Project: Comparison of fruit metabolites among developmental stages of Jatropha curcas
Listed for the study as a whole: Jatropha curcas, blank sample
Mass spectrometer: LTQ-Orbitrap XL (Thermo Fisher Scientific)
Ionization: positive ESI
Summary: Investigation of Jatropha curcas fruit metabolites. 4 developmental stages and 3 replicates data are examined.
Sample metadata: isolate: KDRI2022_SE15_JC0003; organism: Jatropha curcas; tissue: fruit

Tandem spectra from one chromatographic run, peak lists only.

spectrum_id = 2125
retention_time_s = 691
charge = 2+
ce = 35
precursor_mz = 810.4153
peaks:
666.1018  26 | 680.1249  93 | 681.0722  16 | 722.6373  25 | 736.3843  100 | 737.0593  95 | 788.0746  29 | 801.9301  24 |
1164.4890  31 | 1165.5076  24
//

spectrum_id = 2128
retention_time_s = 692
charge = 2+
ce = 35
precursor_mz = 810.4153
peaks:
666.1014  20 | 680.0765  84 | 681.0380  16 | 736.3961  98 | 737.0724  100 | 788.0385  28 | 802.0048  40 | 1065.4290  14 |
1164.4780  32 | 1165.4858  17
//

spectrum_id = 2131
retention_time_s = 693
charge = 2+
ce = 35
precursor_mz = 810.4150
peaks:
666.6212  15 | 680.0917  85 | 681.1115  15 | 722.6314  23 | 736.3342  100 | 737.0594  97 | 788.1020  24 | 801.7809  20 |
1164.4944  32 | 1165.4886  20
//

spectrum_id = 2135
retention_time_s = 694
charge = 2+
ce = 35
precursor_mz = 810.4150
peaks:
666.1442  15 | 680.1193  57 | 680.9788  13 | 722.6545  15 | 736.6192  100 | 737.4865  23 | 788.5790  15 | 802.0439  60 |
1164.4750  19 | 1165.3956  16
//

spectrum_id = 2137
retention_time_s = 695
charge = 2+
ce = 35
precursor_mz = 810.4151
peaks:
666.0649  22 | 679.8564  55 | 680.4579  53 | 723.0729  16 | 736.3787  100 | 737.0605  99 | 788.1215  36 | 801.7729  21 |
1164.4946  34 | 1165.5298  18
//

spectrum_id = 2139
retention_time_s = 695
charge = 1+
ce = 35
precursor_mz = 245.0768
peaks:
113.1305  100
//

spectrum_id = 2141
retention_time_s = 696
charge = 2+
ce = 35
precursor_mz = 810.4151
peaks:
666.1682  15 | 679.7888  19 | 680.5099  48 | 736.7263  100 | 737.5180  22 | 788.2899  15 | 801.7619  30 | 802.4883  34 |
1164.4814  19 | 1165.5076  19
//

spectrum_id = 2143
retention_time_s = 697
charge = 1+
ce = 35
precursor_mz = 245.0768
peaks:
113.0234  100
//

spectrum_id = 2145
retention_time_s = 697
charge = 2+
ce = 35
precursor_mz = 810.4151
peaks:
666.1738  11 | 679.7722  29 | 680.5224  27 | 722.4490  9 | 736.5668  100 | 737.5169  17 | 788.0015  10 | 801.7431  14 |
1164.4243  18 | 1165.4832  11
//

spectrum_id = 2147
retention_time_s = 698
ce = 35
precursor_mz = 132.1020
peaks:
86.0570  100
//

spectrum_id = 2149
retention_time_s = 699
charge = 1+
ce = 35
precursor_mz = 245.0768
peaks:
113.0439  100
//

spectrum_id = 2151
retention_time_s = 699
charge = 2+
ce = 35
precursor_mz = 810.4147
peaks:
666.1038  26 | 680.0725  78 | 722.5866  19 | 736.2966  100 | 737.0353  94 | 788.0490  24 | 801.9781  17 | 1164.3955  33 |
1165.4731  20 | 1221.5254  15
//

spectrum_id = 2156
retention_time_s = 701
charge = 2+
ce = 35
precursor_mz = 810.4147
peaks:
665.9168  9 | 679.8231  26 | 680.5263  29 | 722.6702  14 | 736.5975  100 | 737.5715  16 | 788.1029  15 | 801.8651  11 |
1164.4250  20 | 1165.5085  11
//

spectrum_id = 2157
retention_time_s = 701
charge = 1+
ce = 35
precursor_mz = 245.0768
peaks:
113.0122  100
//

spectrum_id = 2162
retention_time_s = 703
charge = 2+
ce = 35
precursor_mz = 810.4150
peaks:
666.0980  14 | 680.0622  51 | 681.0195  12 | 722.5807  14 | 736.5408  100 | 737.4838  24 | 787.8102  10 | 802.0368  15 |
1164.4026  23 | 1165.4650  13
//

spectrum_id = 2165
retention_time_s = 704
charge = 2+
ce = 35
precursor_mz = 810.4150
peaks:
666.1778  14 | 680.1533  58 | 722.6646  14 | 736.6691  100 | 737.5530  24 | 788.2234  14 | 801.8587  36 | 802.5082  26 |
1164.4321  18 | 1165.5094  18
//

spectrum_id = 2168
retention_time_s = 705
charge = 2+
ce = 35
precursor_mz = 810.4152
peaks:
666.1212  21 | 680.0991  78 | 681.0878  15 | 723.1270  14 | 736.4018  100 | 737.1152  80 | 788.6011  15 | 801.7438  15 |
1164.4019  29 | 1165.5157  19
//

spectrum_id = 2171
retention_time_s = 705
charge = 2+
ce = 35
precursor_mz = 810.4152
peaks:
666.1618  18 | 680.0982  69 | 722.6498  17 | 736.3173  49 | 737.0499  100 | 788.5642  17 | 801.7794  40 | 802.5081  45 |
1164.4321  22 | 1165.4741  23
//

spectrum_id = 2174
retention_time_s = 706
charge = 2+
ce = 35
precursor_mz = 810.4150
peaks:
666.0696  11 | 680.0474  46 | 681.0939  10 | 722.6292  12 | 736.5840  100 | 737.5789  15 | 788.0876  12 | 801.8187  14 |
1164.4238  16 | 1165.5396  12
//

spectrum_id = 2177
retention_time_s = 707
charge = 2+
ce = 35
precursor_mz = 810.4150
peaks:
679.8202  36 | 680.5060  60 | 722.6631  17 | 736.3033  64 | 737.0450  100 | 788.5753  17 | 801.8340  55 | 802.5235  36 |
1164.4215  26 | 1165.5215  22
//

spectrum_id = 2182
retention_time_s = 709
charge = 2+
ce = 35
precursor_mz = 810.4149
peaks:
666.5167  11 | 680.1612  54 | 722.7653  14 | 736.7126  100 | 737.5311  20 | 788.2491  15 | 801.7833  28 | 802.5076  31 |
1164.4482  15 | 1165.4604  18
//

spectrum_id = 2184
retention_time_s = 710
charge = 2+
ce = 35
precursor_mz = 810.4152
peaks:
666.6143  15 | 680.1025  77 | 681.0564  16 | 736.3603  96 | 737.1296  100 | 788.0803  26 | 801.8013  27 | 1065.3766  13 |
1164.4995  30 | 1165.5150  19
//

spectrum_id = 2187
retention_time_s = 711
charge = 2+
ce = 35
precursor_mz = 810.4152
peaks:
666.0240  18 | 679.8901  50 | 680.5399  40 | 736.4078  100 | 737.0370  82 | 738.0051  13 | 788.5272  18 | 801.7984  38 |
1164.4155  29 | 1165.4742  17
//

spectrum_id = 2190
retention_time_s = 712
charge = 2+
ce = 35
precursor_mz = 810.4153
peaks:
666.0779  19 | 680.0805  88 | 681.1133  15 | 722.6823  22 | 736.3865  100 | 737.0287  85 | 788.2180  21 | 801.9218  28 |
1164.5223  33 | 1165.5117  17
//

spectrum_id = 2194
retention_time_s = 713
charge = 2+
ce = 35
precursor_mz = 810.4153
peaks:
679.8242  24 | 680.5551  47 | 722.6959  15 | 736.6529  100 | 737.4473  23 | 788.2297  14 | 801.8399  31 | 802.4771  28 |
1164.4346  19 | 1165.4944  18
//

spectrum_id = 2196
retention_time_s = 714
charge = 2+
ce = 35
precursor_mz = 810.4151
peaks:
666.1005  19 | 680.0578  78 | 681.0829  18 | 723.1328  13 | 736.3583  100 | 737.0368  87 | 788.1189  26 | 801.8019  22 |
1164.4457  30 | 1165.4781  20
//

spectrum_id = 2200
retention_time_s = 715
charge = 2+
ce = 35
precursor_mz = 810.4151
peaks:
666.3354  16 | 679.8902  18 | 680.5025  52 | 722.8558  15 | 736.7799  100 | 737.4801  37 | 788.5248  19 | 802.2122  57 |
1164.4847  13 | 1165.4880  22
//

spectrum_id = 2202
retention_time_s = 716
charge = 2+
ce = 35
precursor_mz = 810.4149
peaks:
680.0726  49 | 681.0121  9 | 722.5501  13 | 736.5237  100 | 737.5170  20 | 788.0386  14 | 801.7391  13 | 1164.4009  18 |
1165.4529  11 | 1221.5022  9
//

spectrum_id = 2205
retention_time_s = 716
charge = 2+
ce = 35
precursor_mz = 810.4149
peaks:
666.1002  10 | 679.8375  25 | 680.5210  28 | 722.3547  9 | 736.6115  100 | 737.5682  17 | 787.9372  15 | 801.8723  31 |
1164.4333  19 | 1165.5044  13
//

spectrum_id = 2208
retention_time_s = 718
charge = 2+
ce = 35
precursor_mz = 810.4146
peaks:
666.0838  19 | 680.0848  75 | 681.0346  15 | 722.6686  21 | 736.3481  83 | 737.0624  100 | 787.8491  14 | 801.7101  16 |
1164.4401  29 | 1165.4865  18
//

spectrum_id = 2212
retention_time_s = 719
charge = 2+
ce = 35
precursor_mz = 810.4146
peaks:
666.3535  20 | 679.8647  31 | 680.4994  56 | 736.4507  59 | 737.1172  100 | 788.2276  17 | 801.8906  46 | 802.5196  40 |
1164.4607  20 | 1165.4652  26
//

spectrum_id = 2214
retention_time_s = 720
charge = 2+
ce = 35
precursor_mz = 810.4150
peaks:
666.2083  24 | 680.1158  80 | 736.4107  100 | 737.0222  83 | 788.0282  20 | 801.7896  25 | 1065.4592  14 | 1164.4015  28 |
1165.4751  21 | 1221.4521  14
//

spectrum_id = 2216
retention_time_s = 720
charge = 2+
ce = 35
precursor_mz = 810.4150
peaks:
666.0638  11 | 680.0300  48 | 681.0394  13 | 736.5837  100 | 737.6038  25 | 788.6149  9 | 801.7696  28 | 1065.4293  8 |
1164.4078  18 | 1165.4331  12
//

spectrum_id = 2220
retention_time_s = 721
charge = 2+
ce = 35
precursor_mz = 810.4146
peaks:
666.1038  23 | 680.0889  84 | 680.9476  16 | 736.2960  86 | 737.0400  100 | 788.5420  14 | 802.0069  21 | 1164.5400  33 |
1165.5857  20 | 1221.4938  16
//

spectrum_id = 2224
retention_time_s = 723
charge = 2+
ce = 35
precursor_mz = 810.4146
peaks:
679.8154  36 | 680.5160  49 | 722.6871  16 | 736.3414  57 | 737.0219  100 | 788.5480  17 | 801.8149  47 | 802.5015  28 |
1164.4606  24 | 1165.5049  19
//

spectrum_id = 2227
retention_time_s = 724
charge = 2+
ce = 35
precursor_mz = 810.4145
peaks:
679.8047  41 | 680.4985  48 | 722.5540  22 | 736.3374  100 | 737.1418  86 | 788.5500  15 | 801.9990  15 | 1164.4507  32 |
1165.4614  18 | 1221.5420  14
//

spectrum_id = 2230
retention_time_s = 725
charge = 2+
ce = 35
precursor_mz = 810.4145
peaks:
666.1772  15 | 680.1320  53 | 723.0983  10 | 736.6897  100 | 737.5077  16 | 788.2941  13 | 801.8161  25 | 802.4641  26 |
1164.4126  16 | 1165.5182  15
//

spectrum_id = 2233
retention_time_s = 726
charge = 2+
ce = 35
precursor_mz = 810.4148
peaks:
666.1224  21 | 679.8994  51 | 680.5319  41 | 736.3738  98 | 737.1312  100 | 788.0335  26 | 801.7446  20 | 1164.4940  27 |
1165.4900  18 | 1221.4382  13
//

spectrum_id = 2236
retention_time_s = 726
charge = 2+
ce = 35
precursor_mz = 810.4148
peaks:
666.1343  15 | 679.8329  27 | 680.5355  35 | 723.0555  12 | 736.6224  100 | 737.4448  22 | 788.1905  16 | 802.0185  56 |
1164.4100  20 | 1165.5063  15
//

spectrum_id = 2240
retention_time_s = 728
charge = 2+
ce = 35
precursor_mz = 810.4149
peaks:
679.8585  52 | 680.5526  43 | 722.6215  22 | 736.3220  93 | 737.1177  100 | 787.9431  20 | 801.7734  24 | 1065.4329  15 |
1164.4760  31 | 1165.4918  18
//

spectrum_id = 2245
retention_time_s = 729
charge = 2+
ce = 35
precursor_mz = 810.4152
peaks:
666.0926  12 | 680.0238  46 | 681.0743  10 | 722.6253  15 | 736.6102  100 | 737.4643  13 | 788.0516  15 | 801.8262  15 |
1164.4360  18 | 1165.5129  12
//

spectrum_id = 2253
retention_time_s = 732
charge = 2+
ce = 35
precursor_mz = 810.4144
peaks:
666.1157  13 | 679.8450  24 | 680.5545  34 | 722.7012  12 | 736.8419  100 | 788.5873  11 | 801.7872  28 | 802.4978  29 |
1164.4712  16 | 1165.4778  16
//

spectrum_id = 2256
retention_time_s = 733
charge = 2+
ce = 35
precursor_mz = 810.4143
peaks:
666.0436  21 | 680.0643  85 | 681.0213  16 | 736.3091  92 | 737.0987  100 | 787.8058  15 | 788.5671  15 | 801.7206  17 |
1164.3834  31 | 1165.4714  18
//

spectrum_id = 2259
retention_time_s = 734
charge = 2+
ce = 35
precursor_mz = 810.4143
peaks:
666.1430  14 | 679.8143  28 | 680.5713  52 | 736.3383  31 | 736.9883  100 | 788.2678  18 | 801.8346  30 | 802.4609  37 |
1164.4399  18 | 1165.5038  21
//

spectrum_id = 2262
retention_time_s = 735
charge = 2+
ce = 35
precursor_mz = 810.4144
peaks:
666.0312  20 | 679.8231  47 | 680.5024  48 | 722.4022  15 | 736.3911  100 | 737.0558  92 | 788.0825  24 | 801.7516  23 |
1164.4004  31 | 1165.5137  18
//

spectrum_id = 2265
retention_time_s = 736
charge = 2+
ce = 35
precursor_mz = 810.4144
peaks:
666.5190  16 | 679.8555  28 | 680.4861  51 | 736.3646  45 | 737.0213  100 | 788.2484  19 | 801.8077  35 | 802.4594  41 |
1164.5626  21 | 1165.5374  18
//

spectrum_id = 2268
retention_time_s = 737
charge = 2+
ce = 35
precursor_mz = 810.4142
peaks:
666.0786  12 | 680.0394  49 | 680.9997  14 | 723.2149  9 | 736.5886  100 | 737.5822  17 | 788.0526  15 | 801.7596  17 |
1164.4803  20 | 1165.5334  11
//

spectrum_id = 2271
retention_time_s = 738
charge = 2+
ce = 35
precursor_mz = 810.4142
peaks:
666.5184  14 | 680.1509  53 | 680.9480  19 | 722.8083  15 | 736.7123  100 | 737.4843  31 | 788.3201  16 | 802.3643  61 |
1164.4004  12 | 1165.5022  23
//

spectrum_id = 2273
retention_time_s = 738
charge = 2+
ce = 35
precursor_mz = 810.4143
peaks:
665.8033  13 | 666.5325  14 | 679.8005  42 | 680.5287  45 | 736.3692  100 | 737.0554  85 | 788.1572  19 | 801.7349  17 |
1164.4497  27 | 1165.5146  17
//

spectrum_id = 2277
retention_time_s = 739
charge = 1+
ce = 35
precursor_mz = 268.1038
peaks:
136.0826  100
//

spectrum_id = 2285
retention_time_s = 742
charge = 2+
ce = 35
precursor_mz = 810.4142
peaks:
666.0457  14 | 680.0474  49 | 681.0541  11 | 722.4072  10 | 736.6057  100 | 737.5909  14 | 788.0811  15 | 801.7198  17 |
1164.4609  19 | 1165.4905  12
//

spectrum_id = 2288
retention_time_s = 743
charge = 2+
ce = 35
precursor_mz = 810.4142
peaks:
666.1089  12 | 680.1230  46 | 680.9672  11 | 722.7048  10 | 736.8344  100 | 788.2558  12 | 801.7925  25 | 802.4976  26 |
1164.4192  14 | 1165.4922  15
//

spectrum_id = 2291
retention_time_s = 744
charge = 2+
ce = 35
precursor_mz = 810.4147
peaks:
666.0469  12 | 679.7509  27 | 680.6160  37 | 722.5588  15 | 736.5693  100 | 737.5983  17 | 788.5645  10 | 801.7392  13 |
1164.4541  19 | 1165.5037  12
//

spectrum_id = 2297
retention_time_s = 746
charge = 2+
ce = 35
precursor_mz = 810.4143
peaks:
666.0681  14 | 680.0653  45 | 681.0832  11 | 722.6132  12 | 736.5605  100 | 737.5217  21 | 788.6564  9 | 801.7187  12 |
1164.4319  19 | 1165.4469  11
//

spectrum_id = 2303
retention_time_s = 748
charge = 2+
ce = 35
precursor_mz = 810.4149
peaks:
666.0557  24 | 679.8456  49 | 680.4659  49 | 723.1014  17 | 736.3710  100 | 737.0551  92 | 788.0812  22 | 801.7486  22 |
1164.4751  27 | 1165.4918  19
//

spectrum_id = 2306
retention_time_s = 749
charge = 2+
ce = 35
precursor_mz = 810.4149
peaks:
666.1824  18 | 679.7863  23 | 680.5698  50 | 736.7174  100 | 737.4902  32 | 788.5153  17 | 801.8401  29 | 802.5512  38 |
1164.4221  16 | 1165.4338  24
//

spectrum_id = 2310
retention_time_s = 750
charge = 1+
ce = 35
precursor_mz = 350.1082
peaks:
171.0147  15 | 180.0786  4 | 314.9666  4 | 332.1986  36 | 332.8778  100
//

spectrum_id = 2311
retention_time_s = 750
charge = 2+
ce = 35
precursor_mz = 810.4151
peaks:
666.4945  12 | 679.7790  16 | 680.4879  40 | 722.7397  13 | 736.9350  100 | 788.2767  14 | 801.7709  16 | 802.4490  36 |
1164.4171  12 | 1165.5142  17
//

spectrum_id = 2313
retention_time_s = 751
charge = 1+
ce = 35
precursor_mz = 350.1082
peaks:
171.0329  12 | 331.3790  3 | 332.7671  100
//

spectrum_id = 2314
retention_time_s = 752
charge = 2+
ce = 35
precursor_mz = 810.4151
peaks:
666.0402  22 | 680.0804  79 | 681.0706  14 | 723.0275  15 | 736.3726  100 | 737.0334  77 | 788.0450  24 | 801.7493  18 |
1164.4487  26 | 1165.5061  18
//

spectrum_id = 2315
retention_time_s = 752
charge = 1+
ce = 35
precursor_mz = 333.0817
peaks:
171.0439  100 | 314.9531  15
//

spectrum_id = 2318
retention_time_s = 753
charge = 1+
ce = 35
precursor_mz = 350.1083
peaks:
171.0883  14 | 180.1196  4 | 332.2069  31 | 332.8795  100
//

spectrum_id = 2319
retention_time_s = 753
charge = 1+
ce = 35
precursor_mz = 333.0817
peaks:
127.1420  3 | 170.9990  100 | 314.9662  16
//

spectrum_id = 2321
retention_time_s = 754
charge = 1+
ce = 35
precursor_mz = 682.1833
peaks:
315.0414  11 | 324.9302  5 | 332.1671  12 | 332.9182  53 | 349.2419  26 | 349.8907  100 | 494.5731  9 | 663.4417  10 |
664.3403  20 | 666.2242  6
//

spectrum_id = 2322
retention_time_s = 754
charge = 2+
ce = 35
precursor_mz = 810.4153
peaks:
665.8658  17 | 680.1708  100 | 736.3633  99 | 736.9839  78 | 787.8422  16 | 801.9365  75 | 1065.4983  17 | 1164.4010  35 |
1165.5052  17 | 1221.5098  17
//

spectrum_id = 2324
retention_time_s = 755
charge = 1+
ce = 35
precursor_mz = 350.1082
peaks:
171.0402  11 | 332.7717  100
//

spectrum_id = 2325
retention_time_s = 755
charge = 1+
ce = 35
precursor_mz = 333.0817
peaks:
127.1364  3 | 171.1081  100 | 314.9783  15
//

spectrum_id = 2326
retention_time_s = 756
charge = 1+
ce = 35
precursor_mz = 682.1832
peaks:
315.0062  8 | 332.7783  47 | 348.8898  5 | 349.8663  100 | 493.9321  3 | 494.5397  5 | 663.5361  10 | 664.3521  14
//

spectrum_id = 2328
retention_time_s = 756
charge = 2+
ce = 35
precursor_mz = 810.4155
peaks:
665.8561  10 | 679.7659  32 | 680.4711  25 | 722.6716  15 | 736.6027  100 | 788.0500  18 | 801.7409  30 | 1065.4385  9 |
1164.3921  23 | 1165.4890  11
//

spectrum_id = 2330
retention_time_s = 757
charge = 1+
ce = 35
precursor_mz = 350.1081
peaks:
171.1273  14 | 180.1672  4 | 315.0561  3 | 332.2013  27 | 332.8903  100
//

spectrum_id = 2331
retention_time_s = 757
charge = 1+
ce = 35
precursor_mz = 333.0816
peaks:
171.1434  100 | 315.1525  10
//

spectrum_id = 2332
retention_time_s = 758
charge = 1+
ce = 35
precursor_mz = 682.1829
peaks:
315.0829  8 | 332.3090  10 | 332.9675  52 | 349.3170  31 | 349.9221  100 | 493.3269  4 | 494.0603  4 | 494.7071  8 |
663.7789  14 | 664.4419  9
//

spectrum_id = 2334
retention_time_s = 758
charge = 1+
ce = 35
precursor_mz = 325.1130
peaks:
97.0247  6 | 109.0913  6 | 127.0940  23 | 144.9962  55 | 162.9016  100 | 246.9053  3 | 270.8774  49 | 288.1302  10 |
288.9547  44 | 307.1300  9
//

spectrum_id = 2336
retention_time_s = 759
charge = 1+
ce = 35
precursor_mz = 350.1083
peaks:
171.1207  11 | 332.7521  100
//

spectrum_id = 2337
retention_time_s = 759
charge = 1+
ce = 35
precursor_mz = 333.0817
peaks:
171.0587  100 | 314.9376  14
//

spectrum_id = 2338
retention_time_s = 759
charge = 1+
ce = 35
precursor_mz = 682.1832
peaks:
315.0941  11 | 332.2844  8 | 332.9173  57 | 349.3008  28 | 350.0453  100 | 493.8328  5 | 494.6522  5 | 512.1072  3 |
663.2764  5 | 664.2390  18
//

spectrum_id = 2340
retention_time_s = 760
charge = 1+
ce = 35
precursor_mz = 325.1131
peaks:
97.0868  5 | 109.0546  5 | 127.0636  21 | 144.9325  50 | 162.9427  100 | 252.9462  4 | 270.9054  43 | 288.2661  9 |
288.9255  38 | 307.1268  9
//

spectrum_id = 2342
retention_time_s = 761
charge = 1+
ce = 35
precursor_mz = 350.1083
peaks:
171.1092  14 | 180.1337  4 | 332.2466  28 | 332.8563  100
//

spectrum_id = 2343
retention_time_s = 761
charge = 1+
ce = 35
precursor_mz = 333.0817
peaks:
171.0032  100 | 314.9314  15
//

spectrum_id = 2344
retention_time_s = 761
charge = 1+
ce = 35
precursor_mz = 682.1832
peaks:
315.0182  8 | 332.2581  14 | 332.9442  42 | 349.2157  22 | 349.9129  100 | 493.1671  3 | 494.2249  6 | 494.8337  3 |
663.3077  10 | 664.1041  19
//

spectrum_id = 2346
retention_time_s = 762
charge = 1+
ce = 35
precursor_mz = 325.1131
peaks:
97.1259  6 | 109.0572  6 | 126.9914  19 | 144.9829  47 | 162.8922  100 | 271.0605  43 | 288.2195  8 | 288.8921  39 |
307.0707  6
//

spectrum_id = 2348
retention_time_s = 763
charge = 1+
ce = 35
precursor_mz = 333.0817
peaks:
171.1346  100 | 314.9049  13
//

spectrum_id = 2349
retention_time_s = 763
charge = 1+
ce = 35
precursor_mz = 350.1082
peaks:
171.0660  13 | 180.1292  3 | 332.0938  19 | 332.8672  100
//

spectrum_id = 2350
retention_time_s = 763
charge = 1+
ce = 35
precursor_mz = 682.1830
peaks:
315.1797  9 | 332.0883  10 | 332.7585  48 | 349.2651  33 | 349.8859  100 | 493.8933  7 | 510.4531  7 | 662.7947  7 |
663.7023  11 | 664.4926  18
//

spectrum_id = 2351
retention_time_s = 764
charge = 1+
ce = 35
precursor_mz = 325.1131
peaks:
97.0416  6 | 109.0998  5 | 127.0053  19 | 145.0421  46 | 162.8978  100 | 252.8395  5 | 270.9377  41 | 288.1011  7 |
288.9543  35 | 307.1248  3
//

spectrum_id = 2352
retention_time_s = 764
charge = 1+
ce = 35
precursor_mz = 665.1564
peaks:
324.9426  100 | 332.7874  93 | 371.3203  27 | 375.4058  29 | 406.2823  49 | 458.7308  61 | 486.9757  45 | 610.5905  98 |
618.5722  93 | 623.0344  59
//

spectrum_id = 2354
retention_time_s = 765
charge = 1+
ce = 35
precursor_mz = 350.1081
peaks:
171.0098  14 | 180.1063  4 | 332.1905  21 | 332.8607  100
//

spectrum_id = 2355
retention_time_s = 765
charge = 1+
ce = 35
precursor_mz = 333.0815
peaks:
171.1331  100 | 314.9712  12
//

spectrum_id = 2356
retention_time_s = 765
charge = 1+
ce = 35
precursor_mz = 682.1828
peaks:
314.9206  9 | 324.8216  4 | 332.1447  10 | 332.9246  47 | 349.1187  19 | 349.9328  100 | 494.1718  10 | 662.7393  4 |
663.5687  7 | 664.3923  11
//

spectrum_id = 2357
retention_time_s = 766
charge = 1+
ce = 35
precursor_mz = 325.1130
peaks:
97.0170  6 | 109.0955  5 | 126.9543  19 | 144.9646  50 | 162.8886  100 | 252.7803  5 | 271.0861  34 | 282.0439  5 |
288.0698  7 | 288.8451  39
//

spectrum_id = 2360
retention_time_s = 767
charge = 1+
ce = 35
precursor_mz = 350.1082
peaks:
171.0712  12 | 332.1585  19 | 332.8384  100
//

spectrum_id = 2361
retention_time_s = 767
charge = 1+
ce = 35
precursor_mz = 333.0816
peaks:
171.0511  100 | 314.9741  13
//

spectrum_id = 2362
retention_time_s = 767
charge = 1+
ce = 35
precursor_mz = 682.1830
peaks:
314.9851  8 | 324.8566  4 | 332.7260  52 | 349.1848  12 | 349.8094  100 | 494.3821  12 | 664.1180  21
//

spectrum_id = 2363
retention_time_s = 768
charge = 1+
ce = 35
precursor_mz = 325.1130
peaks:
97.0643  6 | 108.9981  4 | 127.0481  19 | 144.9506  49 | 162.9493  100 | 252.8071  5 | 270.9726  42 | 288.1425  9 |
288.8666  37 | 307.0399  5
//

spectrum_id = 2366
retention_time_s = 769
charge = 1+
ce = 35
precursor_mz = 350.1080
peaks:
171.0354  13 | 180.1687  3 | 332.0671  17 | 332.8163  100
//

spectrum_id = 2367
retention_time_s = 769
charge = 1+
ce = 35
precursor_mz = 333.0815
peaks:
171.1523  100 | 314.9703  13
//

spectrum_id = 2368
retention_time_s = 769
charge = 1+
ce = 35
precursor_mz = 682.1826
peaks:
315.0791  11 | 332.8188  62 | 349.1475  20 | 349.9438  100 | 494.2843  10 | 494.8920  5 | 662.7349  4 | 663.5651  8 |
664.4390  17 | 666.3936  10
//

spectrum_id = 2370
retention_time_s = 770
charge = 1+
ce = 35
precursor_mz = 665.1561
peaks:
435.4866  3 | 554.0751  29 | 604.7646  7 | 610.8665  100 | 621.4163  4
//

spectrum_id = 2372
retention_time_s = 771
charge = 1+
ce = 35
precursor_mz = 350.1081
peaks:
171.0082  15 | 180.1099  3 | 332.2127  21 | 332.8598  100
//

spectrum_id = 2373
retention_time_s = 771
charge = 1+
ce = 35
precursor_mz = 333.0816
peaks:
171.1256  100 | 315.0891  12
//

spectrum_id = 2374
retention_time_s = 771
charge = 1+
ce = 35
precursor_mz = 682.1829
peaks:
315.1571  10 | 332.1804  6 | 332.9105  33 | 349.7089  100 | 494.1925  6 | 502.3955  4 | 663.1428  4 | 663.7809  9 |
664.4144  13 | 666.4662  17
//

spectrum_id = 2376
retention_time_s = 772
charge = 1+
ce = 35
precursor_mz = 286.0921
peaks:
105.9801  6 | 109.0964  4 | 124.0134  100 | 250.0718  63 | 268.0822  43
//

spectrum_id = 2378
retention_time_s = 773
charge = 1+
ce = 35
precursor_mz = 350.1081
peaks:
171.0993  16 | 180.0973  5 | 315.1611  3 | 332.2046  34 | 332.8777  100
//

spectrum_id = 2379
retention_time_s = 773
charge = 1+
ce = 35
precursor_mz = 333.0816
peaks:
171.1725  100 | 314.9294  13
//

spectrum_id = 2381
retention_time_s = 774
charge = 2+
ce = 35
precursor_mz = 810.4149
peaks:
666.0393  21 | 680.0569  75 | 681.0261  16 | 722.7589  18 | 736.3583  100 | 737.1021  89 | 787.8356  14 | 801.7690  23 |
1164.3744  28 | 1165.4592  18
//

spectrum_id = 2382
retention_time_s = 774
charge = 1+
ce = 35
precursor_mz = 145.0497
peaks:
74.9773  6 | 85.0333  8 | 97.0348  4 | 99.0174  30 | 126.9864  100
//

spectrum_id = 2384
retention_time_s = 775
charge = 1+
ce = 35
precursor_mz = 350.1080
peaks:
171.0526  13 | 315.0102  4 | 332.7558  100
//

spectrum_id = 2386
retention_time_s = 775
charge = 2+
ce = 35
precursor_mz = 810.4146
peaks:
680.0709  53 | 681.0637  11 | 722.6258  17 | 736.5857  100 | 737.5363  19 | 788.0891  16 | 801.8118  16 | 1065.4438  9 |
1164.4496  19 | 1165.4690  12
//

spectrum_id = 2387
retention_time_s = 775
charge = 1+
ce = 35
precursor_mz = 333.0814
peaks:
171.0320  100 | 314.9324  14
//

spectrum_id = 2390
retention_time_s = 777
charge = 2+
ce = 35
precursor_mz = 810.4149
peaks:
665.8765  10 | 680.0383  48 | 681.1198  11 | 722.3890  11 | 736.5795  100 | 737.6381  18 | 788.0363  14 | 801.7517  16 |
1164.3948  19 | 1165.4932  12
//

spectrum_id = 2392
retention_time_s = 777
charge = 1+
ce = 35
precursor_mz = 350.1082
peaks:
171.0367  11 | 315.0084  4 | 331.2510  4 | 332.7489  100
//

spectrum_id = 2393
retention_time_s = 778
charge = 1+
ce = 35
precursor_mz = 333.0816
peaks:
127.0303  3 | 170.9840  100 | 314.9136  19
//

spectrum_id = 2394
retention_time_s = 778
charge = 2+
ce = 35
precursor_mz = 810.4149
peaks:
666.1608  17 | 680.0898  57 | 680.9980  12 | 736.7328  100 | 737.5245  21 | 788.1672  16 | 801.7729  30 | 802.4738  36 |
1164.4141  18 | 1165.4768  20
//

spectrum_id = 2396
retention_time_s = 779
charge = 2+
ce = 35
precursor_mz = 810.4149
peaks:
679.8892  56 | 680.6706  46 | 722.6379  21 | 736.3575  100 | 737.0640  92 | 788.0884  30 | 801.7084  22 | 1164.4528  34 |
1165.4888  15 | 1221.5023  14
//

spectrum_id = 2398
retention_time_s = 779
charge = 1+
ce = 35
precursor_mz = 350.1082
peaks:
171.0422  11 | 315.0551  6 | 331.2498  4 | 332.0780  10 | 332.9048  100
//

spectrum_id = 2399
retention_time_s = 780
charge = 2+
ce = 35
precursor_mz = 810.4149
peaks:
665.9645  16 | 679.8145  42 | 680.5091  45 | 722.6591  19 | 736.3534  100 | 737.0583  84 | 788.1154  27 | 801.8197  39 |
1164.4651  31 | 1165.5103  19
//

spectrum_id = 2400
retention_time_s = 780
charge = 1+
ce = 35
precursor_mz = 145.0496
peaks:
75.0244  7 | 85.0056  7 | 97.0644  4 | 99.0320  30 | 104.0449  3 | 127.0179  100
//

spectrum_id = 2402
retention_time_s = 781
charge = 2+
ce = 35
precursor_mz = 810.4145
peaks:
680.0403  58 | 681.0524  13 | 722.5737  15 | 736.5413  100 | 737.4764  23 | 787.8149  11 | 801.7573  15 | 1164.4656  23 |
1165.6172  14 | 1221.5466  10
//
